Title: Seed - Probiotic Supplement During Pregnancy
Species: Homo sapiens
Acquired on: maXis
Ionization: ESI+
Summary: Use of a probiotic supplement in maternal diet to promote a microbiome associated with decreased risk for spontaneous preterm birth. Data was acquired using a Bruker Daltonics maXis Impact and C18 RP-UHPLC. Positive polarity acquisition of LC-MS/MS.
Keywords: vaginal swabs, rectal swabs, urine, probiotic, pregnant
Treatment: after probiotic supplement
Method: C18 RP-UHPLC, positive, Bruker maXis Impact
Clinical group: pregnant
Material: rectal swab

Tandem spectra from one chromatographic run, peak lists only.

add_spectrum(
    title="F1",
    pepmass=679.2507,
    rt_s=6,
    mz=[337.105, 338.111, 365.059, 365.137, 366.139],
    h=[413, 185, 45, 999, 231]
)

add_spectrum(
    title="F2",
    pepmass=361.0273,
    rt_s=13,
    mz=[104.994, 105.032, 113.020, 124.038, 126.056, 127.038, 143.032, 144.066, 154.047, 162.077, 163.078, 180.087, 185.042, 187.059, 201.062, 202.069, 203.052, 208.057, 226.069, 244.079, 245.083, 274.089, 328.101],
    h=[34, 21, 32, 54, 22, 21, 452, 90, 36, 552, 62, 104, 53, 103, 27, 137, 108, 35, 23, 999, 43, 150, 122]
)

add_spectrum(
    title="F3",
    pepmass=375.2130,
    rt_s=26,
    mz=[125.069, 135.057, 149.066, 173.076, 191.083, 193.134, 195.077, 195.148, 197.093, 209.088, 213.089, 214.098, 215.076, 215.104, 221.093, 227.102, 229.120, 233.090, 256.177, 267.172, 269.113, 284.173, 285.181, 286.185, 287.123, 305.135, 373.188, 375.212],
    h=[26, 45, 24, 36, 27, 45, 31, 47, 28, 37, 50, 70, 24, 48, 25, 95, 54, 26, 45, 35, 30, 60, 473, 60, 24, 74, 24, 999]
)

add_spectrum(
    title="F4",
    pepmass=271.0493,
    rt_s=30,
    mz=[98.977, 108.995, 111.012, 123.056, 125.071, 127.007, 129.022, 135.091, 137.073, 141.066, 145.018, 147.032, 155.002, 156.004, 157.014, 163.090, 165.103, 173.013, 191.024, 191.082, 207.114, 209.093, 210.095, 223.112, 240.157, 251.103, 252.110, 269.112],
    h=[62, 67, 400, 112, 34, 101, 244, 54, 36, 34, 53, 125, 999, 57, 39, 35, 72, 372, 130, 282, 46, 541, 63, 65, 36, 333, 38, 100]
)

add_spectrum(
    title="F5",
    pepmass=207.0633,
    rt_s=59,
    mz=[91.054, 100.079, 115.054, 116.054, 117.057, 118.066, 119.069, 130.065, 132.083, 133.085, 136.077, 142.066, 143.073, 144.045, 144.081, 145.083, 146.061, 147.065, 148.079, 149.057, 159.093, 160.077, 162.093, 170.061, 188.071, 189.073],
    h=[156, 47, 218, 51, 187, 999, 155, 310, 336, 49, 73, 338, 388, 63, 704, 61, 890, 201, 52, 42, 118, 89, 63, 280, 174, 52]
)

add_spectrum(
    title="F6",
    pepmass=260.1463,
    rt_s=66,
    mz=[91.031, 100.036, 107.085, 108.998, 109.041, 111.012, 118.047, 125.097, 126.052, 127.008, 135.057, 137.028, 141.024, 142.065, 143.107, 144.061, 145.016, 151.070, 153.074, 155.040, 162.081, 171.086, 172.087, 180.091, 181.054, 199.065, 200.068, 217.074],
    h=[38, 118, 56, 39, 71, 34, 201, 134, 52, 71, 93, 53, 62, 89, 59, 78, 38, 39, 71, 55, 567, 999, 32, 339, 433, 445, 44, 205]
)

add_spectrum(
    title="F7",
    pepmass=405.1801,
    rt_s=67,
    mz=[125.097, 143.108, 181.055, 182.056, 183.101, 199.065, 200.068, 217.075, 218.075, 227.059, 228.065, 235.086, 245.070, 246.073, 263.081, 323.152, 341.167],
    h=[34, 44, 790, 70, 37, 999, 88, 570, 34, 370, 34, 45, 963, 108, 118, 55, 42]
)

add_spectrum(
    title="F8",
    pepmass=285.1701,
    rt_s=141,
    mz=[89.063, 109.076, 110.084, 114.067, 115.068, 123.090, 124.099, 137.072, 138.078, 151.087, 155.039, 181.016, 192.160, 193.139, 193.175, 199.027, 203.157, 207.151, 221.164, 222.166, 239.177, 249.161, 250.160, 265.141, 267.170, 268.175, 283.151, 285.169],
    h=[39, 77, 53, 318, 57, 47, 38, 68, 85, 70, 65, 169, 46, 74, 54, 88, 39, 37, 229, 41, 42, 999, 59, 52, 564, 137, 139, 416]
)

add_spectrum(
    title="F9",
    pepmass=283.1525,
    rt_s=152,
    mz=[70.067, 95.045, 101.061, 105.070, 109.073, 114.066, 115.069, 121.077, 138.091, 139.089, 151.120, 156.104, 175.121, 179.122, 193.133, 193.170, 199.065, 209.126, 221.126, 247.145, 263.173, 264.177, 265.147, 265.191, 266.153, 281.139, 281.187, 283.152],
    h=[55, 55, 88, 120, 103, 999, 54, 74, 63, 71, 56, 58, 63, 58, 82, 216, 64, 75, 63, 117, 151, 55, 191, 72, 106, 198, 180, 711]
)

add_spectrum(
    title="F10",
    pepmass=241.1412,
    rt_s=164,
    mz=[79.056, 95.086, 97.066, 105.034, 121.064, 126.057, 131.084, 137.097, 139.122, 151.086, 151.129, 161.098, 163.076, 168.081, 181.053, 221.165, 239.133, 239.172, 241.141],
    h=[47, 39, 60, 198, 54, 94, 35, 68, 42, 40, 50, 40, 62, 40, 58, 129, 54, 43, 999]
)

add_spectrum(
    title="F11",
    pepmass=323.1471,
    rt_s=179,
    mz=[98.975, 108.081, 123.054, 133.064, 141.022, 145.063, 151.075, 159.035, 163.123, 173.109, 179.122, 181.050, 205.134, 207.120, 223.147, 261.158, 289.190, 290.095, 303.168, 304.155, 305.137, 305.192, 306.138, 307.168, 307.202, 321.132, 321.177, 323.147],
    h=[58, 55, 84, 69, 110, 66, 61, 68, 59, 59, 59, 76, 65, 76, 84, 71, 56, 57, 60, 68, 192, 57, 109, 66, 116, 58, 118, 999]
)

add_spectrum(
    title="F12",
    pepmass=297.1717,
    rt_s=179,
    mz=[95.049, 99.046, 100.078, 121.073, 123.057, 128.069, 137.057, 138.127, 143.101, 145.049, 149.063, 165.098, 165.139, 191.157, 213.041, 216.124, 219.150, 227.140, 233.166, 235.143, 237.162, 251.175, 261.160, 279.165, 280.177, 295.115, 295.152, 297.168],
    h=[33, 18, 19, 22, 24, 17, 17, 27, 22, 19, 21, 21, 19, 17, 23, 20, 26, 24, 25, 17, 37, 21, 79, 174, 25, 39, 36, 999]
)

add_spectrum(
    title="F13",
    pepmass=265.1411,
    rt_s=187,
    mz=[95.086, 105.071, 109.066, 120.079, 132.080, 134.060, 135.084, 137.060, 143.083, 144.060, 145.071, 145.100, 147.083, 148.075, 157.066, 160.112, 163.060, 170.074, 180.140, 187.072, 189.093, 207.100, 220.133, 221.131, 248.131, 249.149, 263.134, 265.141],
    h=[82, 69, 65, 105, 93, 122, 66, 87, 65, 67, 105, 74, 76, 83, 80, 92, 65, 77, 94, 83, 110, 287, 153, 92, 83, 260, 66, 999]
)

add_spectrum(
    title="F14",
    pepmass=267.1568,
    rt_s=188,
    mz=[128.062, 129.070, 131.086, 141.070, 142.076, 144.057, 145.064, 157.065, 159.081, 161.060, 161.097, 169.074, 170.073, 171.080, 173.059, 175.075, 187.076, 188.081, 189.091, 203.070, 204.078, 216.079, 219.102, 231.102, 249.111, 250.116, 265.140, 267.156],
    h=[185, 456, 437, 258, 142, 376, 161, 280, 950, 141, 211, 154, 307, 268, 123, 149, 507, 115, 259, 333, 435, 178, 114, 166, 999, 138, 147, 852]
)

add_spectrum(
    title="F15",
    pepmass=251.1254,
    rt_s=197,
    mz=[105.069, 107.082, 120.079, 129.070, 131.086, 141.069, 142.073, 143.084, 145.066, 145.095, 146.073, 153.138, 157.063, 158.071, 159.081, 160.053, 160.993, 161.097, 167.006, 170.070, 174.065, 178.083, 185.018, 188.079, 232.170, 234.148, 249.109, 251.125],
    h=[96, 87, 123, 127, 152, 91, 90, 77, 105, 88, 76, 131, 116, 125, 176, 84, 76, 158, 83, 112, 136, 79, 81, 90, 132, 162, 117, 999]
)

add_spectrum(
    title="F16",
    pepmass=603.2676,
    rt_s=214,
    mz=[181.049, 209.048, 211.169, 227.059, 228.062, 233.076, 245.070, 246.073, 263.080, 264.084, 395.205, 415.163, 416.166, 417.168],
    h=[34, 25, 21, 525, 49, 34, 511, 53, 249, 32, 52, 999, 206, 47]
)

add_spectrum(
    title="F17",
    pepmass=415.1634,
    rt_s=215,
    mz=[107.050, 145.066, 149.060, 153.023, 165.022, 167.070, 171.031, 173.058, 181.046, 183.065, 189.043, 193.160, 209.049, 225.107, 227.059, 228.063, 233.074, 245.070, 246.073, 255.208, 263.079, 264.080, 381.233, 395.242, 399.227, 413.240, 413.260, 415.166],
    h=[47, 50, 40, 46, 45, 64, 66, 73, 43, 38, 39, 58, 434, 71, 999, 129, 112, 743, 43, 48, 303, 39, 39, 44, 47, 85, 93, 40]
)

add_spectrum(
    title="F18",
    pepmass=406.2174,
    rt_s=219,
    mz=[89.060, 109.068, 123.081, 137.061, 155.078, 167.070, 180.106, 206.119, 233.073, 251.081, 251.132, 260.166, 277.097, 286.185, 385.208, 386.247, 387.189, 387.234, 388.202, 388.253, 389.198, 390.202, 391.204, 392.208, 403.212, 403.708, 404.231, 406.217],
    h=[24, 22, 22, 22, 21, 21, 22, 27, 36, 22, 31, 22, 24, 22, 22, 20, 24, 26, 21, 24, 46, 31, 43, 21, 62, 20, 65, 999]
)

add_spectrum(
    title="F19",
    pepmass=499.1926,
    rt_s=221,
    mz=[107.049, 121.103, 123.057, 148.082, 151.038, 181.048, 225.143, 226.149, 231.102, 263.127, 283.151, 287.121, 291.120, 292.151, 293.138, 297.137, 301.114, 304.155, 309.184, 337.135, 353.102, 465.248, 479.307, 480.270, 496.258, 496.292, 497.276, 499.192],
    h=[15, 13, 12, 9, 45, 37, 38, 16, 12, 9, 108, 17, 47, 13, 16, 14, 10, 18, 9, 11, 10, 10, 13, 15, 17, 18, 59, 999]
)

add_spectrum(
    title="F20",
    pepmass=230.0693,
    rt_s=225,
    mz=[77.039, 95.049, 100.991, 105.034, 106.037, 117.002, 145.017, 147.983, 149.060, 150.063, 160.991, 161.995, 163.029, 164.983, 165.993, 179.001, 179.973, 180.005, 184.003, 197.012, 215.024],
    h=[101, 31, 52, 854, 75, 77, 101, 118, 420, 50, 999, 70, 36, 31, 73, 601, 31, 34, 35, 296, 102]
)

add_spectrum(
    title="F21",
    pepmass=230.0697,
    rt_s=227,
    mz=[77.039, 100.990, 105.034, 106.036, 117.000, 119.005, 145.017, 146.103, 147.982, 149.060, 150.062, 160.991, 163.027, 165.996, 179.001, 180.010, 183.999, 197.011, 211.064, 215.020],
    h=[159, 37, 999, 49, 61, 24, 97, 24, 153, 374, 75, 812, 84, 97, 413, 39, 36, 399, 26, 84]
)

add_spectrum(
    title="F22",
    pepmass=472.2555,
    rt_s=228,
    mz=[107.087, 125.096, 131.085, 233.077, 237.163, 248.103, 249.142, 253.155, 261.109, 262.143, 263.126, 264.129, 265.141, 267.119, 267.155, 269.131, 277.108, 283.085, 301.095, 310.240, 447.230, 454.274, 469.201, 469.278, 469.752, 470.281, 470.321, 472.255],
    h=[34, 26, 28, 301, 22, 72, 50, 22, 195, 33, 371, 61, 226, 100, 62, 24, 22, 43, 63, 52, 27, 25, 26, 121, 38, 78, 31, 999]
)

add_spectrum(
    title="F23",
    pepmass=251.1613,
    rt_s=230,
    mz=[84.082, 93.070, 100.076, 107.084, 110.061, 112.076, 117.068, 121.065, 122.063, 125.058, 131.088, 133.098, 134.096, 137.095, 139.007, 145.099, 147.116, 151.124, 153.138, 160.991, 161.096, 175.078, 204.176, 207.188, 236.163, 237.195, 249.146, 251.161],
    h=[200, 69, 123, 58, 99, 349, 61, 56, 59, 61, 60, 88, 81, 135, 67, 64, 91, 64, 124, 72, 61, 60, 57, 85, 178, 97, 105, 999]
)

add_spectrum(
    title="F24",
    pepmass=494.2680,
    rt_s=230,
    mz=[89.059, 133.087, 165.089, 177.113, 205.085, 227.059, 233.077, 237.106, 245.070, 247.055, 251.129, 251.161, 252.162, 265.140, 267.156, 268.160, 276.155, 281.139, 281.171, 283.147, 285.065, 285.130, 475.236, 491.269, 491.760, 492.216, 492.267, 494.269],
    h=[16, 13, 14, 15, 13, 34, 34, 13, 21, 14, 14, 125, 26, 31, 60, 23, 30, 15, 34, 28, 14, 14, 16, 75, 16, 13, 38, 999]
)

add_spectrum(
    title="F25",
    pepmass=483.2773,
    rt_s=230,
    mz=[89.061, 121.064, 125.095, 133.085, 137.061, 144.077, 153.055, 177.111, 181.049, 221.134, 233.078, 251.160, 261.107, 276.157, 277.107, 277.158, 279.162, 281.168, 283.121, 307.152, 325.169, 463.266, 465.255, 467.270, 480.242, 480.297, 481.251, 481.288],
    h=[72, 56, 40, 137, 35, 66, 39, 73, 43, 37, 114, 165, 41, 999, 48, 150, 34, 38, 36, 47, 35, 53, 42, 36, 36, 54, 145, 151]
)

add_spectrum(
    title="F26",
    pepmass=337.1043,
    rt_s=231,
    mz=[125.058, 149.068, 149.101, 160.991, 165.137, 166.082, 167.080, 191.153, 194.118, 205.159, 219.149, 220.144, 221.079, 226.141, 235.092, 237.158, 238.163, 239.177, 251.122, 275.214, 279.118, 293.223, 308.197, 317.171, 317.218, 321.218, 335.182, 337.106],
    h=[22, 47, 28, 24, 24, 26, 33, 67, 23, 25, 40, 22, 120, 23, 101, 129, 22, 26, 22, 23, 31, 105, 31, 28, 26, 59, 999, 123]
)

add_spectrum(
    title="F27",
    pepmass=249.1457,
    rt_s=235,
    mz=[105.032, 105.071, 109.063, 119.084, 121.065, 123.082, 129.053, 132.067, 135.082, 145.101, 146.097, 149.097, 155.037, 157.047, 160.991, 165.091, 173.049, 179.001, 187.028, 189.140, 219.048, 230.050, 231.189, 233.196, 249.146],
    h=[116, 110, 72, 73, 70, 146, 59, 70, 70, 54, 87, 69, 129, 54, 229, 56, 159, 61, 52, 56, 52, 57, 55, 72, 999]
)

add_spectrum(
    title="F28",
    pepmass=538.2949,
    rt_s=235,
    mz=[89.060, 107.051, 123.081, 133.087, 149.057, 151.037, 151.074, 165.055, 181.049, 233.078, 249.150, 262.139, 265.139, 277.104, 278.102, 294.167, 307.175, 317.140, 325.164, 335.180, 395.206, 443.165, 477.244, 519.333, 523.300, 535.285, 536.284, 538.295],
    h=[16, 16, 14, 23, 18, 16, 14, 23, 28, 24, 21, 23, 15, 43, 15, 15, 15, 14, 17, 16, 16, 14, 52, 20, 25, 68, 50, 999]
)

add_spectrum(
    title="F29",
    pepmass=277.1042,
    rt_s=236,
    mz=[81.070, 105.070, 107.050, 119.088, 120.082, 123.088, 137.062, 139.045, 145.100, 149.098, 152.132, 160.112, 161.056, 173.048, 176.107, 176.146, 178.122, 179.002, 179.154, 189.022, 207.033, 258.185, 260.201, 261.200, 262.140, 275.180, 275.210, 277.105],
    h=[95, 67, 143, 52, 86, 48, 50, 58, 52, 51, 88, 106, 99, 110, 59, 76, 48, 55, 89, 91, 71, 59, 99, 56, 65, 54, 96, 999]
)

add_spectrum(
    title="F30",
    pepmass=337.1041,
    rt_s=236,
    mz=[120.084, 122.096, 125.059, 135.084, 160.991, 179.001, 193.132, 197.015, 207.148, 233.166, 235.094, 239.172, 249.043, 249.146, 251.136, 267.160, 291.176, 293.147, 293.185, 311.161, 318.204, 319.237, 320.225, 321.220, 321.253, 335.182, 335.231, 337.103],
    h=[43, 38, 39, 37, 121, 71, 47, 40, 40, 41, 54, 46, 46, 38, 78, 40, 39, 91, 45, 68, 48, 56, 39, 39, 64, 999, 53, 282]
)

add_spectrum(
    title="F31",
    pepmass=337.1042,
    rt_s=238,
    mz=[93.070, 121.101, 123.059, 133.064, 135.077, 139.122, 145.101, 149.097, 152.146, 153.091, 167.071, 168.103, 179.000, 194.120, 219.183, 239.175, 251.138, 279.177, 293.148, 311.157, 317.180, 317.224, 319.191, 319.237, 321.178, 335.182, 335.230, 337.105],
    h=[59, 61, 86, 60, 66, 99, 70, 72, 57, 69, 63, 57, 84, 81, 77, 59, 105, 63, 115, 64, 108, 59, 121, 156, 86, 999, 58, 432]
)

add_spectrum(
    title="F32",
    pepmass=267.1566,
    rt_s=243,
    mz=[93.072, 95.048, 123.080, 135.118, 143.083, 151.073, 156.057, 160.113, 164.108, 165.140, 179.001, 183.106, 191.038, 203.158, 211.063, 221.202, 247.132, 249.146, 249.193, 265.139, 265.191, 265.225, 267.155],
    h=[79, 97, 86, 70, 99, 137, 56, 54, 81, 139, 64, 86, 58, 76, 131, 102, 54, 106, 106, 187, 112, 60, 999]
)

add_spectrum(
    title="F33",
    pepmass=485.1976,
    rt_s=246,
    mz=[137.059, 165.090, 190.094, 207.108, 227.125, 229.067, 233.077, 249.148, 254.101, 258.110, 263.123, 267.123, 277.141, 317.084, 318.086, 367.170, 390.227, 465.313, 467.253, 467.304, 468.308, 469.250, 469.293, 482.276, 483.217, 483.260, 483.287, 485.200],
    h=[80, 80, 52, 57, 55, 54, 100, 220, 55, 59, 64, 87, 120, 999, 150, 52, 67, 57, 56, 56, 57, 77, 67, 140, 127, 212, 234, 466]
)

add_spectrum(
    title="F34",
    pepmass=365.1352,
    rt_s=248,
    mz=[99.080, 101.060, 107.047, 119.085, 139.110, 147.078, 147.115, 149.098, 152.108, 173.000, 198.112, 203.068, 207.099, 209.114, 210.141, 225.112, 249.108, 265.073, 291.119, 305.219, 346.258, 347.184, 348.218, 349.196, 349.251, 363.177, 363.212, 365.134],
    h=[191, 291, 207, 192, 192, 206, 269, 273, 186, 264, 489, 189, 509, 227, 243, 323, 537, 569, 271, 246, 246, 341, 241, 365, 448, 999, 872, 987]
)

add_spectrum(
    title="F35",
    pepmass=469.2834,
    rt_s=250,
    mz=[95.056, 111.081, 123.055, 125.097, 131.086, 139.050, 141.065, 151.074, 193.124, 211.135, 233.078, 249.147, 251.124, 252.128, 261.109, 269.137, 293.218, 351.174, 431.289, 449.248, 449.284, 450.253, 451.281, 452.289, 466.218, 466.279, 467.265, 469.289],
    h=[44, 35, 234, 44, 48, 37, 265, 32, 33, 34, 71, 57, 47, 36, 81, 36, 44, 60, 35, 82, 54, 57, 121, 36, 50, 87, 489, 999]
)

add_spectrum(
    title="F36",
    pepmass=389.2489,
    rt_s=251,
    mz=[105.070, 107.085, 109.065, 121.062, 121.098, 135.082, 143.107, 149.097, 150.092, 160.991, 175.112, 178.088, 183.082, 204.140, 206.118, 209.117, 235.096, 249.109, 270.171, 289.154, 370.237, 371.231, 373.210, 375.214, 387.188, 387.233, 387.266, 389.249],
    h=[12, 13, 13, 13, 18, 12, 15, 12, 14, 13, 12, 13, 12, 12, 15, 13, 17, 12, 19, 12, 30, 16, 29, 34, 24, 29, 21, 999]
)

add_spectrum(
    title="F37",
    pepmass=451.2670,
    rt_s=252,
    mz=[111.082, 123.082, 125.097, 160.097, 171.100, 181.050, 225.109, 227.130, 233.080, 245.136, 251.123, 277.147, 287.151, 309.126, 331.238, 335.150, 335.182, 393.187, 393.231, 430.327, 431.245, 431.292, 431.333, 433.250, 435.275, 448.281, 449.250, 451.266],
    h=[30, 33, 53, 45, 38, 39, 36, 39, 33, 50, 56, 36, 34, 41, 31, 32, 61, 36, 34, 64, 40, 30, 30, 74, 85, 38, 428, 999]
)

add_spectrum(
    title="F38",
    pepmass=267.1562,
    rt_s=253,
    mz=[93.070, 95.084, 101.061, 105.069, 109.077, 119.082, 131.085, 133.102, 137.096, 139.122, 147.116, 152.131, 153.137, 159.116, 165.092, 165.137, 167.119, 179.152, 183.102, 189.129, 207.185, 211.064, 233.200, 249.144, 251.211, 252.217, 265.141, 267.156],
    h=[69, 94, 67, 108, 76, 102, 110, 145, 69, 122, 101, 698, 359, 86, 91, 190, 97, 113, 149, 85, 112, 77, 75, 138, 999, 181, 119, 577]
)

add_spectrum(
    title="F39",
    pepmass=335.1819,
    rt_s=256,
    mz=[107.086, 119.074, 120.080, 123.082, 130.065, 147.088, 147.114, 148.113, 149.058, 161.100, 174.129, 176.069, 176.146, 177.150, 202.161, 216.175, 230.193, 249.148, 268.190, 290.210, 301.229, 316.262, 317.264, 318.241, 333.165, 333.207, 333.252, 335.182],
    h=[7, 6, 35, 7, 14, 7, 6, 6, 9, 6, 7, 10, 20, 16, 8, 23, 9, 9, 14, 24, 8, 75, 18, 7, 29, 22, 6, 999]
)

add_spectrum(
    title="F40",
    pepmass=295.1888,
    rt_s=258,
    mz=[95.086, 97.064, 105.069, 109.071, 121.065, 123.091, 125.060, 133.101, 135.117, 145.097, 146.108, 147.116, 151.115, 165.139, 166.145, 178.999, 179.155, 181.125, 191.103, 191.156, 209.117, 249.233, 275.214, 277.226, 278.230, 293.173, 293.224, 295.187],
    h=[35, 32, 39, 29, 26, 25, 63, 33, 34, 37, 31, 28, 25, 52, 77, 25, 69, 31, 30, 32, 64, 101, 45, 973, 282, 165, 61, 999]
)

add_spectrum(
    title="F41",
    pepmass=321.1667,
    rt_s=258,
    mz=[105.073, 107.086, 109.064, 133.025, 133.100, 139.109, 144.081, 148.053, 149.055, 149.099, 151.112, 153.059, 171.072, 171.118, 189.078, 195.099, 203.067, 219.148, 249.148, 250.142, 278.176, 303.156, 304.229, 305.174, 305.228, 319.151, 319.187, 321.168],
    h=[80, 122, 74, 65, 90, 84, 65, 69, 68, 81, 70, 72, 75, 74, 63, 70, 318, 93, 76, 131, 80, 94, 85, 97, 86, 153, 348, 999]
)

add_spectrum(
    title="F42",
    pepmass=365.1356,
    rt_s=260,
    mz=[95.050, 117.071, 135.044, 148.113, 149.061, 161.059, 165.138, 174.089, 180.104, 209.116, 241.122, 249.153, 251.125, 259.131, 260.134, 265.187, 267.208, 303.155, 305.172, 307.189, 319.187, 347.265, 349.201, 349.246, 363.178, 363.213, 363.267, 365.134],
    h=[101, 165, 70, 102, 69, 82, 90, 71, 68, 98, 143, 78, 73, 871, 181, 69, 68, 181, 74, 74, 97, 86, 131, 134, 336, 999, 146, 261]
)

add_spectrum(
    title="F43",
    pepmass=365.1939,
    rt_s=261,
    mz=[67.055, 97.064, 117.070, 123.042, 135.044, 135.117, 149.060, 162.087, 163.074, 167.069, 205.128, 241.126, 249.145, 251.122, 259.133, 260.137, 267.207, 307.185, 328.262, 345.257, 346.233, 347.266, 349.205, 349.246, 350.277, 363.175, 363.215, 365.193],
    h=[79, 75, 144, 112, 77, 76, 122, 74, 84, 163, 75, 84, 108, 129, 999, 129, 84, 113, 88, 106, 84, 120, 78, 159, 83, 302, 939, 868]
)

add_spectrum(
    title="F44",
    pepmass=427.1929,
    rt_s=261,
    mz=[93.071, 114.063, 124.112, 125.097, 137.105, 140.115, 145.104, 151.073, 152.107, 163.108, 190.091, 209.077, 251.167, 255.090, 260.169, 264.158, 273.101, 274.109, 351.215, 380.238, 389.280, 407.235, 407.290, 408.252, 409.265, 424.242, 425.214, 427.192],
    h=[25, 39, 36, 43, 38, 28, 25, 34, 35, 30, 28, 75, 29, 63, 29, 33, 34, 29, 34, 27, 34, 27, 65, 26, 27, 67, 999, 373]
)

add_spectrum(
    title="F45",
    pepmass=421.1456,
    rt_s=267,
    mz=[101.061, 105.034, 109.101, 119.086, 121.103, 125.093, 145.103, 153.092, 171.101, 229.068, 233.077, 251.132, 257.166, 299.106, 305.099, 333.093, 335.180, 336.190, 400.203, 401.228, 401.277, 403.209, 403.242, 407.239, 407.291, 418.232, 419.238, 421.145],
    h=[6, 11, 7, 6, 7, 9, 6, 8, 10, 14, 9, 8, 6, 7, 8, 11, 14, 8, 7, 11, 10, 9, 8, 8, 7, 11, 166, 999]
)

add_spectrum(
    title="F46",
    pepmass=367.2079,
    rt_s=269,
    mz=[105.032, 107.085, 114.069, 123.084, 133.101, 135.081, 137.097, 160.991, 167.071, 179.001, 181.059, 181.120, 195.110, 251.128, 251.209, 255.150, 265.142, 291.191, 305.214, 323.233, 347.236, 349.194, 349.246, 349.281, 365.134, 365.195, 365.228, 367.207],
    h=[32, 24, 27, 26, 47, 26, 26, 30, 36, 28, 23, 26, 24, 32, 34, 30, 32, 23, 27, 29, 35, 54, 23, 26, 99, 185, 400, 999]
)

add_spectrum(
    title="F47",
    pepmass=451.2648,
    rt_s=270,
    mz=[107.085, 109.100, 123.054, 125.096, 141.064, 149.059, 160.990, 163.075, 171.102, 179.003, 209.078, 227.123, 251.124, 261.109, 265.188, 335.182, 336.188, 349.196, 377.192, 393.220, 431.254, 433.257, 433.304, 435.284, 448.291, 449.214, 449.252, 451.266],
    h=[68, 59, 171, 81, 166, 54, 73, 78, 55, 69, 299, 78, 51, 94, 62, 473, 112, 59, 95, 82, 59, 111, 55, 84, 99, 128, 520, 999]
)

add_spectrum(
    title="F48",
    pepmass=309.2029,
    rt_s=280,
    mz=[79.055, 93.070, 95.085, 99.044, 101.060, 107.085, 117.071, 123.082, 123.119, 125.094, 131.087, 143.084, 147.081, 155.107, 159.116, 160.047, 161.093, 165.143, 175.078, 179.151, 195.099, 220.167, 248.163, 265.227, 291.243, 307.193, 307.237, 309.201],
    h=[51, 102, 65, 48, 45, 77, 51, 91, 56, 80, 68, 70, 70, 85, 55, 51, 77, 49, 57, 47, 71, 58, 73, 53, 91, 71, 128, 999]
)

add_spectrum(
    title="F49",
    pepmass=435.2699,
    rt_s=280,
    mz=[107.085, 117.070, 136.112, 159.083, 167.072, 167.109, 172.134, 175.113, 249.147, 291.190, 293.135, 310.184, 317.134, 319.148, 347.220, 375.220, 377.156, 387.262, 403.245, 415.216, 417.258, 418.264, 419.247, 419.330, 432.285, 433.219, 433.256, 435.269],
    h=[18, 12, 15, 14, 15, 12, 13, 29, 13, 46, 32, 13, 27, 18, 22, 13, 66, 13, 15, 13, 130, 38, 13, 13, 25, 112, 166, 999]
)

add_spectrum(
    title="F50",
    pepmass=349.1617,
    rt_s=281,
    mz=[93.070, 95.084, 105.033, 120.086, 123.083, 135.077, 137.023, 145.101, 147.086, 149.057, 181.049, 209.084, 221.115, 248.207, 249.107, 267.117, 290.210, 293.213, 301.139, 307.242, 331.188, 332.255, 333.167, 333.210, 333.262, 347.181, 347.226, 349.162],
    h=[101, 161, 135, 130, 107, 119, 604, 95, 111, 174, 298, 112, 120, 127, 106, 264, 111, 132, 102, 134, 120, 107, 99, 154, 104, 652, 248, 999]
)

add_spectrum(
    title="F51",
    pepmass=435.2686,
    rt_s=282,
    mz=[123.058, 123.079, 125.096, 175.109, 181.048, 233.119, 235.094, 243.083, 249.108, 249.147, 251.125, 264.156, 291.194, 293.139, 313.124, 315.165, 340.202, 341.207, 347.219, 417.260, 417.310, 418.263, 419.281, 432.278, 433.181, 433.223, 433.253, 435.270],
    h=[22, 16, 21, 17, 20, 17, 19, 18, 25, 18, 16, 16, 63, 16, 17, 18, 18, 15, 18, 137, 15, 37, 29, 22, 36, 131, 240, 999]
)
